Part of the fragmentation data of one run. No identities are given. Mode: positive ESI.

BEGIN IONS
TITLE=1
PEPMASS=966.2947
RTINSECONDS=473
59.0630 4
966.2955 96
966.3043 100
END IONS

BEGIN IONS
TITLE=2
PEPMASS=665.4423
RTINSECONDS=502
59.0599 3
663.4196 7
665.4335 100
665.4409 82
665.4481 97
END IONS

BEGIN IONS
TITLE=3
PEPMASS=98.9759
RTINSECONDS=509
54.9847 7
54.9899 11
58.0714 5
58.0757 3
80.9822 3
98.9735 100
98.9763 80
98.9791 68
END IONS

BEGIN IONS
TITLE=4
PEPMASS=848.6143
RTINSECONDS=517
571.5501 5
848.6061 89
848.6143 100
END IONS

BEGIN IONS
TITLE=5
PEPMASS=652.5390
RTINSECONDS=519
92.0623 4
123.0795 4
546.9420 4
564.9206 4
565.0281 4
590.7171 4
652.5385 100
END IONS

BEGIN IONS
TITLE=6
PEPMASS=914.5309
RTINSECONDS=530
519.3234 3
825.5834 3
826.0544 6
829.5707 6
870.5306 6
914.5188 100
914.5273 74
914.5402 65
END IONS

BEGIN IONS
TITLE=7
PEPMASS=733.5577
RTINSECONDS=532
184.0757 4
704.5327 4
704.5590 7
704.5889 7
733.5522 74
733.5599 78
733.5676 100
END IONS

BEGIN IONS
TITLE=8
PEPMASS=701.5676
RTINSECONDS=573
521.5082 14
539.5102 9
683.5446 41
683.5520 36
683.5668 54
683.5779 36
683.5853 18
701.5664 73
701.5776 100
END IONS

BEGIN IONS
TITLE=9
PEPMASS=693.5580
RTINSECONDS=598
184.0647 5
302.1577 5
466.3832 5
611.1697 5
637.5010 5
663.9325 5
676.2946 5
691.3651 5
691.4097 5
693.5513 89
693.5624 100
END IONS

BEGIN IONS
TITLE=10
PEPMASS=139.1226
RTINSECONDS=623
70.0299 4
77.0356 4
79.0639 4
97.0727 18
97.0755 23
109.0783 4
111.0735 4
121.0471 4
121.1016 4
136.9934 4
139.1216 100
139.1266 59
END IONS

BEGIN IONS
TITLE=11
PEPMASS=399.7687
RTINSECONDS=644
59.0700 5
321.2073 39
321.2123 33
321.2174 28
399.7701 100
END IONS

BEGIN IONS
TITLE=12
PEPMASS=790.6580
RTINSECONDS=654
731.6265 18
732.5899 75
732.6014 81
732.6129 63
790.6463 100
790.6542 59
790.6661 56
END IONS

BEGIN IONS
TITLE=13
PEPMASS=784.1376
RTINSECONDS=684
124.9346 50
184.0699 100
359.2968 50
754.2209 50
760.5433 50
776.6105 100
780.3279 50
781.1885 50
782.1721 50
782.5475 50
END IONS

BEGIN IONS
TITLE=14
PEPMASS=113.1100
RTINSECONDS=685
55.0197 6
69.0322 6
69.0393 6
69.0487 6
70.0656 6
79.0578 6
84.9956 6
85.0777 6
95.0608 6
113.1081 100
END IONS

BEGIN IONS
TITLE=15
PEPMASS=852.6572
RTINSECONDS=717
794.5648 17
794.5807 56
794.5966 70
794.6046 54
794.6165 60
794.6245 57
794.6404 13
852.6486 97
852.6651 100
END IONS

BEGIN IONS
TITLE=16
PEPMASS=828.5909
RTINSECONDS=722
770.5932 39
770.6089 45
770.6285 50
828.5903 100
END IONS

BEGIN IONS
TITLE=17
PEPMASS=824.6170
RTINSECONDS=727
184.0738 5
824.6158 94
824.6279 100
END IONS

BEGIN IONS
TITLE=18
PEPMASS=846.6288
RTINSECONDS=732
184.0700 3
802.5522 11
846.6215 65
846.6297 100
END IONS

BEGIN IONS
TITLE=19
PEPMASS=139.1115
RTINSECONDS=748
54.0336 32
56.0619 32
67.0635 32
69.0379 32
78.9923 32
81.0347 32
83.0476 32
97.0241 32
97.0742 100
97.9853 32
97.9937 32
98.9837 32
110.0781 32
121.0923 32
124.1006 32
END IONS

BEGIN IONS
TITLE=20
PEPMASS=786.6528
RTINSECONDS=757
786.4879 10
786.5552 16
786.5632 26
786.5750 42
786.5869 85
786.5988 100
786.6107 80
786.6186 85
786.6265 53
786.6384 69
786.6464 43
786.6543 69
786.6622 58
786.6780 36
786.6939 16
786.7969 10
786.9039 5
787.1140 5
END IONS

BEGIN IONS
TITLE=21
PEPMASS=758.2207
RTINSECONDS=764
758.1745 10
758.1823 16
758.1940 47
758.2056 58
758.2134 47
758.2212 100
758.2289 53
758.2368 53
758.3107 5
758.3846 5
758.4624 5
758.5286 10
758.5441 21
758.5636 16
758.5792 31
758.5908 26
758.6103 26
758.6259 16
758.6336 16
END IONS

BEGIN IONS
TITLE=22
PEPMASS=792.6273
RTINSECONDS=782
184.0662 3
760.6315 11
792.6254 68
792.6334 100
END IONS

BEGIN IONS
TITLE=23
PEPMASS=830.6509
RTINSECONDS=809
104.1132 6
830.6414 94
830.6496 100
830.6577 71
END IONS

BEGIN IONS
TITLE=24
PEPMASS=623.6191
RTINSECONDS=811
59.0631 8
623.6108 97
623.6179 100
END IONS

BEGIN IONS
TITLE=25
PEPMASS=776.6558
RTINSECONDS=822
184.0700 4
776.6520 100
776.6599 87
END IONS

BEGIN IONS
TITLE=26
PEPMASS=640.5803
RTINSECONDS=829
339.2814 10
340.2841 15
340.2971 15
341.2909 15
605.5032 10
605.5241 20
605.5380 15
605.5450 15
640.5760 100
640.5868 56
END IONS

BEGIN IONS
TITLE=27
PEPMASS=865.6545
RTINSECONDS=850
810.6416 18
835.6641 18
836.6733 11
865.6502 95
865.6668 100
END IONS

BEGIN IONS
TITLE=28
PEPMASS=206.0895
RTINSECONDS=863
57.0745 4
146.9188 16
149.0156 16
149.0190 28
149.0225 48
150.0245 100
150.0280 64
206.0902 24
END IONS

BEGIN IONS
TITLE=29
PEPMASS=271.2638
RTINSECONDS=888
57.0084 7
117.0959 14
141.0936 14
254.1935 7
271.2665 100
END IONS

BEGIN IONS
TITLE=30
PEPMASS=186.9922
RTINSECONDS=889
83.0901 20
88.0217 20
104.9900 30
105.0320 20
127.9548 40
127.9596 50
145.0939 30
145.0973 50
169.9612 100
186.9914 100
END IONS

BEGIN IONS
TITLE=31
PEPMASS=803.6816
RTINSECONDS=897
413.2526 7
803.6782 89
803.6902 100
END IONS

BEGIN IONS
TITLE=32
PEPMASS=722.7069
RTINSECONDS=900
704.6812 8
722.7042 99
722.7156 100
END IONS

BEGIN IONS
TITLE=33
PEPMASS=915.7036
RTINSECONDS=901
827.9814 5
897.8816 5
898.7285 5
915.6998 100
915.7126 96
END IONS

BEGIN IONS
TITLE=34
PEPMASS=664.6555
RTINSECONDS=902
646.6163 19
646.6235 41
646.6378 97
646.6450 100
646.6558 71
646.6666 54
664.6503 88
664.6576 88
664.6649 85
END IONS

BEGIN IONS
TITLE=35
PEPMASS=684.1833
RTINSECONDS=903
684.1707 23
684.1818 45
684.1928 100
684.2150 59
684.2298 27
684.5292 14
684.5403 41
684.5513 36
684.5588 36
684.5662 50
684.5772 45
684.5847 45
684.5920 32
684.6105 45
684.6253 45
684.6327 27
END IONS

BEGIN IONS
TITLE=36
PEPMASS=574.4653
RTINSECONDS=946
59.0610 15
59.0654 23
279.1557 15
574.4651 100
END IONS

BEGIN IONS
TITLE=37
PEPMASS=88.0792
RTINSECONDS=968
88.1106 17
88.1119 47
88.1132 100
88.1146 90
88.1159 37
88.1172 15
END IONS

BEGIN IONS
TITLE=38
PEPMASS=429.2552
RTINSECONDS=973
59.0607 19
59.0672 19
341.0161 12
429.2496 100
429.2584 69
END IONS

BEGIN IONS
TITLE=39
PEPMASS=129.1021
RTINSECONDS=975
57.0721 4
84.0792 8
87.0537 28
87.0564 52
87.0590 28
111.0925 8
129.0997 100
129.1029 72
END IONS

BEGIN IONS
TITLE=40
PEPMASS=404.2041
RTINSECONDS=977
105.0726 17
267.1287 17
284.1187 12
346.0480 12
346.1847 12
387.1708 41
387.1791 100
387.1874 53
404.2043 47
END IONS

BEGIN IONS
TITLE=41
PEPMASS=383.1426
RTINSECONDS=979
59.0608 8
301.1317 44
301.1390 72
301.1440 100
301.2126 16
325.0806 12
383.1468 36
END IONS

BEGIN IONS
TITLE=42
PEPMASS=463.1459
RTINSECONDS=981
430.0789 25
430.0994 31
446.1096 63
446.1216 100
446.1305 50
463.1418 75
END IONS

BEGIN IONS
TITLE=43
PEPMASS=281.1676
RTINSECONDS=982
149.0208 27
150.0263 41
151.0230 23
151.0265 45
151.0334 23
205.0814 14
206.0822 14
207.0813 14
207.0854 27
207.0894 36
281.1682 100
END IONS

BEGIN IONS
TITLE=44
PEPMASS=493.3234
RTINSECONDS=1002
102.1245 14
102.1288 18
435.2546 32
435.2605 50
435.2664 100
435.2752 36
435.2841 41
493.3193 36
493.3287 32
END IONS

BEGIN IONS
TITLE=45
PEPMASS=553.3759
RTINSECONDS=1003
553.1356 11
553.2020 14
553.2618 11
553.2950 26
553.3184 19
553.3283 14
553.3350 22
553.3516 44
553.3649 51
553.3715 100
553.3848 48
553.3981 33
553.4380 14
553.4713 19
553.5012 14
END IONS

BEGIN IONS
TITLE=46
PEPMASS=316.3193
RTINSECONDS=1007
256.9692 11
271.9974 11
281.0402 11
281.2463 11
299.2785 17
299.2932 28
299.3005 22
316.3186 78
316.3236 100
END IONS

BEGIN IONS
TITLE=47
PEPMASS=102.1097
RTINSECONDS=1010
58.0683 24
60.0465 100
60.0849 91
74.0990 45
END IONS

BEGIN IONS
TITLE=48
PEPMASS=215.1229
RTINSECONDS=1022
59.0631 50
59.0674 20
59.0718 20
156.9488 40
157.0249 30
173.0976 20
173.1292 30
215.1218 100
END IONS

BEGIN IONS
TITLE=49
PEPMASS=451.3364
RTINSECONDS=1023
59.0642 24
451.3354 76
451.3415 100
END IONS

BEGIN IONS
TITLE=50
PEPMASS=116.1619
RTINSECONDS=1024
72.0842 5
74.0989 100
END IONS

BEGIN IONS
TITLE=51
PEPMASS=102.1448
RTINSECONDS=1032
58.0672 22
60.0476 100
60.0837 79
74.0989 51
74.1014 32
END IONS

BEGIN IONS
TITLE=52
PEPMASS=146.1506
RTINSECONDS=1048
58.0661 5
58.0747 5
70.0404 5
86.0969 11
86.1021 11
100.1112 8
104.1057 8
146.1491 41
146.1525 100
END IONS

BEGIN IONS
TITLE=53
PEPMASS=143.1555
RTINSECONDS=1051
59.0632 7
82.9975 7
84.0797 18
84.0823 18
101.1021 11
101.1092 26
102.0890 7
143.1536 100
143.1570 74
END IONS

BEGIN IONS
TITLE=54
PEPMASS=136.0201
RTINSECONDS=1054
73.0663 5
74.0673 5
74.0746 5
76.9288 5
80.0467 5
89.0665 5
91.0536 5
94.0644 5
108.0887 5
109.0176 5
136.0210 100
END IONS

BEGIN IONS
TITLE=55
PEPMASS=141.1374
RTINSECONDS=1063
58.0673 4
63.9262 4
81.9555 4
82.9498 4
82.9987 4
84.0809 4
95.0620 4
95.0868 4
124.1085 9
141.1388 100
END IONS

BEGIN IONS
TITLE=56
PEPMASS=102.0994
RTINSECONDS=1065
58.0672 18
58.0715 15
60.0476 100
60.0827 60
72.0806 12
74.0965 37
74.0990 35
74.1038 20
END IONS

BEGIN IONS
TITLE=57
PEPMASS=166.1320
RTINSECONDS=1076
80.9533 5
107.0559 5
120.0777 5
121.0598 5
123.0985 5
124.0802 5
124.9347 5
137.9693 5
147.9569 5
149.1141 5
166.1297 45
166.1333 100
END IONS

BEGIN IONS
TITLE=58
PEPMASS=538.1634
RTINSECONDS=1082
214.1531 5
281.0495 10
283.0617 5
355.8721 5
417.0435 10
505.1093 10
521.1240 16
521.1530 16
538.1684 100
END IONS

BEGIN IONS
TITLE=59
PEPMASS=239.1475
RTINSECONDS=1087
84.0822 7
89.0575 10
89.0615 7
133.0844 7
135.0837 5
177.1099 5
197.0918 7
197.0958 7
222.1265 5
239.1455 100
END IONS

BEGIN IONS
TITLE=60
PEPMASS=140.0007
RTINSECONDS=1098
54.9892 13
58.0685 6
58.0771 6
98.9740 100
98.9782 67
99.0921 10
139.9983 36
140.0033 13
END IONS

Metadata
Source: Homo sapiens
Preparation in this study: Plasma lipid extraction; UPLC (ACQUITY H-Class) coupled to TripleTOF 5600 mass spectrometer.
Sample: material: plasma
Study: Comparable plasma lipid changes in patients with high-grade cervical intraepithelial neoplasia and patients with cervical cancer
Accession: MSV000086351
